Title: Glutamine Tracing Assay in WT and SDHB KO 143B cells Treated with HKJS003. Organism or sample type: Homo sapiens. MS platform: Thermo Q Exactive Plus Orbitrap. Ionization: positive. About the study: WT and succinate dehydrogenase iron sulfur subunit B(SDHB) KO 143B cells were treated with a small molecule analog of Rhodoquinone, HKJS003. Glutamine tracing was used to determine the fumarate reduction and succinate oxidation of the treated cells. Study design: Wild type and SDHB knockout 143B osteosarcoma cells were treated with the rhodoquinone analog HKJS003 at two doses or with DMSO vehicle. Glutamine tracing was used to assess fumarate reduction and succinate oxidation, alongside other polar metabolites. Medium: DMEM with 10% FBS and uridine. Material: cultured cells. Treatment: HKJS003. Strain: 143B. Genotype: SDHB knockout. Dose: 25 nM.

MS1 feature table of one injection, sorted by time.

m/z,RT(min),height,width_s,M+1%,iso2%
94.066,12.70,3.5e5,29,-,-
133.076,12.70,7.9e4,13,-,-
192.102,12.70,3.8e4,43,-,-
322.992,12.70,3.0e4,7,-,-
183.975,12.72,1.0e5,113,-,-
362.985,12.72,3.4e4,10,-,-
129.055,12.72,3.4e4,14,-,-
133.105,12.72,3.3e4,7,-,-
126.077,12.75,6.3e4,30,-,-
158.922,12.75,4.3e4,80,-,-
114.055,12.75,4.2e4,22,-,-
154.098,12.75,4.1e4,119,-,-
211.133,12.75,3.5e4,13,-,-
384.967,12.75,3.2e4,12,-,-
137.078,12.77,2.6e5,30,-,-
137.054,12.77,1.7e5,12,-,-
188.128,12.77,4.0e4,23,-,-
178.086,12.77,2.7e4,16,-,-
137.083,12.79,1.7e5,13,-,-
237.955,12.79,6.5e4,156,-,-
139.071,12.79,5.2e4,20,-,-
166.123,12.79,4.9e4,222,-,-
436.342,12.79,4.7e4,306,-,-
159.053,12.79,3.3e4,13,-,-
239.201,12.79,3.1e4,9,-,-
248.237,12.79,2.9e4,9,-,-
137.080,12.82,1.6e5,26,-,-
151.035,12.82,9.7e4,81,-,-
135.081,12.82,4.9e4,26,-,-
72.045,12.82,4.4e4,40,-,-
610.184,12.82,4.2e4,13,-,-
160.133,12.82,4.0e4,9,-,-
197.154,12.82,3.7e4,12,-,-
172.147,12.82,3.7e4,26,-,-
374.904,12.82,3.3e4,14,-,-
170.081,12.82,2.7e4,10,-,-
300.892,12.84,4.4e4,35,-,-
108.057,12.84,3.9e4,27,-,-
159.100,12.84,3.8e4,257,-,-
142.098,12.84,3.1e4,13,-,-
175.131,12.87,4.8e4,10,-,-
70.066,12.89,2.0e5,12,-,-
130.098,12.89,1.6e5,25,-,-
175.127,12.89,1.3e5,20,-,-
157.108,12.89,5.4e4,19,-,-
295.078,12.89,4.6e4,20,-,-
113.091,12.89,3.0e4,9,-,-
393.206,12.89,2.6e4,7,-,-
176.116,12.91,3.7e5,22,-,-
219.109,12.91,2.1e5,23,-,-
158.093,12.91,1.8e5,22,-,-
179.090,12.91,8.4e4,16,-,-
182.118,12.91,4.8e4,13,-,-
234.185,12.91,4.1e4,136,-,-
117.960,12.91,3.1e4,10,-,-
100.040,12.91,3.0e4,19,-,-
133.101,12.91,2.4e4,23,-,-
238.115,12.94,6.9e4,17,-,-
297.960,12.94,3.2e4,16,-,-
238.953,12.94,3.0e4,16,-,-
219.083,12.96,2.7e5,19,-,-
317.060,12.96,9.7e4,19,-,-
138.055,12.96,4.8e4,187,-,-
180.138,12.96,4.2e4,17,-,-
259.076,12.96,3.6e4,7,-,-
213.075,12.99,4.9e4,22,-,-
508.003,12.99,4.0e4,45,-,-
237.081,12.99,4.0e4,16,-,-
686.202,12.99,3.9e4,107,-,-
175.104,12.99,3.4e4,13,-,-
105.070,12.99,2.8e4,19,-,-
172.113,12.99,2.5e4,14,-,-
714.557,13.01,2.9e4,9,-,-
70.066,13.03,2.1e5,7,-,-
222.149,13.03,3.1e4,26,-,-
126.055,13.03,2.9e4,62,-,-
118.090,13.06,3.6e4,6,-,-
240.143,13.06,3.6e4,23,-,-
185.984,13.06,3.3e4,29,-,-
178.127,13.06,2.5e4,19,-,-
168.978,13.06,2.3e4,7,-,-
118.090,13.08,5.4e4,71,-,-
206.055,13.08,3.8e4,30,-,-
166.098,13.08,3.7e4,59,-,-
272.222,13.08,3.3e4,30,-,-
114.055,13.08,2.9e4,12,-,-
198.001,13.08,2.6e4,9,-,-
149.096,13.11,3.8e4,25,-,-
384.967,13.11,3.3e4,28,-,-
377.229,13.11,3.2e4,9,-,-
300.202,13.11,2.6e4,12,-,-
150.027,13.11,2.5e4,6,-,-
152.082,13.13,4.1e4,94,-,-
279.101,13.13,3.4e4,23,-,-
160.097,13.13,2.5e4,19,-,-
84.064,13.15,3.6e4,97,-,-
167.082,13.15,3.0e4,33,-,-
222.962,13.15,2.7e4,10,-,-
107.061,13.18,4.9e4,83,-,-
400.244,13.18,3.6e4,13,-,-
198.113,13.18,2.5e4,9,-,-
211.133,13.20,3.6e4,41,-,-
74.106,13.20,3.6e4,7,-,-
182.118,13.20,3.3e4,25,-,-
100.040,13.20,2.9e4,25,-,-
253.216,13.20,2.4e4,16,-,-
225.148,13.20,2.4e4,7,-,-
116.053,13.23,3.7e4,138,-,-
220.206,13.23,3.4e4,16,-,-
160.133,13.23,2.8e4,41,-,-
130.164,13.25,4.6e4,41,-,-
131.165,13.25,3.1e4,12,-,-
222.116,13.27,3.7e4,33,-,-
185.984,13.27,3.7e4,48,-,-
192.102,13.27,2.8e4,33,-,-
83.050,13.27,2.8e4,10,-,-
336.087,13.27,2.7e4,17,-,-
139.053,13.27,2.6e4,10,-,-
123.117,13.30,4.0e4,35,-,-
133.080,13.30,3.6e4,51,-,-
272.186,13.30,2.7e4,9,-,-
126.078,13.32,5.2e4,75,-,-
129.055,13.32,4.0e4,57,-,-
183.102,13.32,3.6e4,48,-,-
228.171,13.32,3.4e4,30,-,-
180.045,13.32,2.9e4,14,-,-
163.123,13.35,3.2e4,23,-,-
340.884,13.35,2.8e4,33,-,-
420.332,13.35,2.4e4,16,-,-
225.185,13.35,2.3e4,22,-,-
222.149,13.37,3.3e4,113,-,-
216.123,13.37,2.0e4,7,-,-
171.157,13.40,3.0e4,9,-,-
168.978,13.40,2.5e4,16,-,-
214.180,13.40,2.1e4,26,-,-
333.300,13.42,2.3e4,17,-,-
189.135,13.44,2.6e5,20,13,-
118.083,13.44,7.1e4,15,-,-
118.091,13.44,5.9e4,78,-,-
91.055,13.44,5.2e4,13,-,-
268.104,13.44,3.9e4,22,-,-
74.104,13.44,2.7e4,12,-,-
200.201,13.44,2.4e4,17,-,-
354.036,13.44,2.3e4,10,-,-
118.082,13.49,5.9e4,38,-,-
130.154,13.49,5.0e4,110,-,-
336.087,13.49,3.4e4,19,-,-
383.218,13.49,3.4e4,52,-,-
142.098,13.49,3.2e4,38,-,-
248.237,13.49,3.2e4,12,-,-
187.144,13.49,3.1e4,15,-,-
178.086,13.49,2.4e4,12,-,-
225.149,13.52,2.1e4,13,-,-
258.939,13.54,4.1e4,138,-,-
454.870,13.54,3.1e4,51,-,-
94.046,13.54,3.0e4,19,-,-
218.984,13.54,2.6e4,26,-,-
253.180,13.54,2.5e4,12,-,-
160.097,13.54,2.5e4,7,-,-
216.123,13.54,2.4e4,10,-,-
226.937,13.54,2.3e4,7,-,-
197.117,13.54,2.3e4,13,-,-
74.104,13.56,4.8e4,6,-,-
172.146,13.56,4.1e4,33,-,-
610.185,13.56,3.2e4,49,-,-
168.113,13.56,2.2e4,10,-,-
96.056,13.59,2.4e4,12,-,-
133.099,13.61,5.1e4,70,-,-
165.071,13.61,3.8e4,29,-,-
171.157,13.61,3.1e4,41,-,-
384.967,13.61,2.3e4,15,-,-
109.065,13.61,2.1e4,12,-,-
131.165,13.64,3.0e4,19,-,-
88.073,13.66,3.9e4,61,-,-
118.092,13.66,2.8e4,16,-,-
113.091,13.66,2.1e4,10,-,-
200.128,13.69,3.6e4,32,-,-
194.154,13.69,3.0e4,16,-,-
536.374,13.69,2.9e4,38,-,-
760.221,13.71,4.0e4,139,-,-
108.058,13.71,3.0e4,12,-,-
163.033,13.71,2.8e4,20,-,-
179.990,13.71,2.5e4,19,-,-
261.952,13.71,2.2e4,10,-,-
130.164,13.73,5.3e4,64,-,-
150.128,13.73,3.2e4,12,-,-
211.133,13.73,2.8e4,36,-,-
137.082,13.73,2.8e4,23,-,-
127.123,13.73,2.5e4,12,-,-
252.163,13.76,1.9e5,25,33,-
309.088,13.76,4.6e4,72,-,-
155.107,13.76,4.4e4,78,-,-
76.104,13.76,2.5e4,20,-,-
570.458,13.78,3.2e4,23,-,-
127.076,13.78,2.9e4,19,-,-
180.067,13.78,2.7e4,20,-,-
212.085,13.78,2.3e4,36,-,-
160.076,13.78,2.1e4,9,-,-
201.973,13.81,6.5e4,122,-,-
105.070,13.81,2.8e4,46,-,-
